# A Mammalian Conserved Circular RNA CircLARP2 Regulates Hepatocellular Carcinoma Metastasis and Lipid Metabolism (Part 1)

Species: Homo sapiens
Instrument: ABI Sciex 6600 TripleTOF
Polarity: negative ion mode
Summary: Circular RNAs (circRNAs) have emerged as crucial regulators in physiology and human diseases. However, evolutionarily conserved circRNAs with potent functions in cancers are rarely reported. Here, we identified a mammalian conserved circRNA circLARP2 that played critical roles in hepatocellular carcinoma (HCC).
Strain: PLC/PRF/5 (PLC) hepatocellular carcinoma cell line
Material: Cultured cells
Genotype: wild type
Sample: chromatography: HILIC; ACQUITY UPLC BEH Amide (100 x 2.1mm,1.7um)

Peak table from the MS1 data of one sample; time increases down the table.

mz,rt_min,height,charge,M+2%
924.7164,14.51,2.3e5,1,-
994.6827,14.51,2.1e5,-,-
750.5288,14.51,1.8e5,1,-
782.6015,14.51,1.7e5,1,-
860.7073,14.53,4.4e5,-,-
990.7214,14.53,1.7e5,1,-
840.6525,14.53,1.5e5,1,-
1011.6821,14.53,1.1e5,1,-
896.7227,14.55,1.0e5,1,-
739.6686,14.55,1.0e5,-,-
660.6334,14.56,8.7e5,1,14
723.6293,14.56,7.3e5,1,-
774.6265,14.56,4.4e5,1,16
788.5469,14.56,2.6e5,1,23
820.6161,14.56,1.9e5,1,-
720.6560,14.56,1.2e5,1,-
394.8929,14.56,1.0e5,-,-
702.6214,14.58,4.6e5,1,43
810.6424,14.58,4.4e5,1,-
699.6151,14.58,3.4e5,1,-
729.6402,14.58,1.7e5,1,-
780.6367,14.58,1.5e5,1,-
878.6299,14.58,1.2e5,1,-
482.8790,14.58,9.8e4,-,-
666.6434,14.60,6.1e5,1,-
814.6369,14.60,3.9e5,1,-
758.6100,14.60,2.7e5,1,-
882.6236,14.60,1.0e5,1,-
920.6006,14.62,1.8e5,1,-
794.6005,14.64,6.8e5,1,22
852.6134,14.64,4.2e5,1,17
1006.6831,14.64,3.0e5,1,24
816.5992,14.64,1.1e5,-,-
902.7338,14.64,1.1e5,1,-
824.7020,14.65,9.1e5,1,18
938.6952,14.65,8.4e5,1,23
860.6782,14.65,6.9e5,1,46
762.5304,14.65,5.1e5,1,14
1316.2471,14.65,2.8e5,1,49
779.5396,14.65,2.4e5,1,-
1306.2180,14.65,2.2e5,1,63
719.6346,14.65,1.8e5,1,-
696.6468,14.65,1.6e5,-,-
714.5442,14.65,1.3e5,1,-
664.6281,14.67,7.0e5,1,-
724.6504,14.67,4.9e5,1,16
662.6125,14.67,4.7e5,1,-
1182.7517,14.67,4.7e5,1,25
1198.7198,14.67,1.6e5,1,33
1068.7584,14.67,1.4e5,1,-
769.5101,14.67,1.3e5,1,35
1000.7715,14.69,1.3e6,1,19
1114.7646,14.69,1.2e6,1,25
710.6333,14.69,6.5e5,1,-
1036.7482,14.69,3.9e5,1,47
844.6841,14.69,2.8e5,1,-
700.6027,14.69,2.2e5,1,-
1250.7383,14.69,1.7e5,1,29
1104.7364,14.69,1.5e5,1,61
1063.7675,14.69,1.0e5,1,-
1010.7103,14.71,6.3e5,1,23
882.6996,14.71,1.3e5,1,-
622.6167,14.71,1.1e5,-,-
1130.7347,14.71,1.0e5,1,-
890.6898,14.73,8.3e5,1,20
668.6229,14.73,5.6e5,-,-
1078.6979,14.73,2.8e5,1,20
932.6926,14.73,1.3e5,-,-
958.6760,14.74,1.9e5,1,-
1146.6868,14.74,1.2e5,1,-
1026.6656,14.74,1.1e5,-,-
928.6843,14.74,1.0e5,-,-
1000.6770,14.74,9.9e4,-,-
787.6436,14.76,1.4e5,1,-
659.5421,14.78,2.4e5,1,36
954.7586,14.78,1.9e5,1,-
933.6962,14.78,1.3e5,1,-
861.7056,14.78,1.2e5,-,-
974.7622,14.78,1.1e5,1,-
984.6936,14.80,1.1e6,1,19
1052.6814,14.80,4.7e5,1,23
669.5709,14.80,4.4e5,1,15
1120.6691,14.80,2.4e5,1,23
906.6765,14.80,1.7e5,1,47
858.6850,14.80,1.4e5,-,-
872.5686,14.80,1.3e5,1,-
1114.6536,14.80,1.2e5,1,-
1046.6656,14.80,1.2e5,1,-
974.6649,14.80,1.1e5,1,52
814.4944,14.80,1.0e5,1,-
1182.6395,14.80,1.0e5,1,-
827.7050,14.82,4.1e5,1,17
1091.6901,14.82,2.4e5,1,20
877.6981,14.82,1.8e5,1,49
966.7214,14.82,1.4e5,1,-
957.7702,14.82,1.2e5,1,-
1188.6572,14.82,1.0e5,1,-
955.7143,14.83,1.1e6,1,19
1023.7023,14.83,5.1e5,1,18
852.6530,14.83,1.5e5,1,-
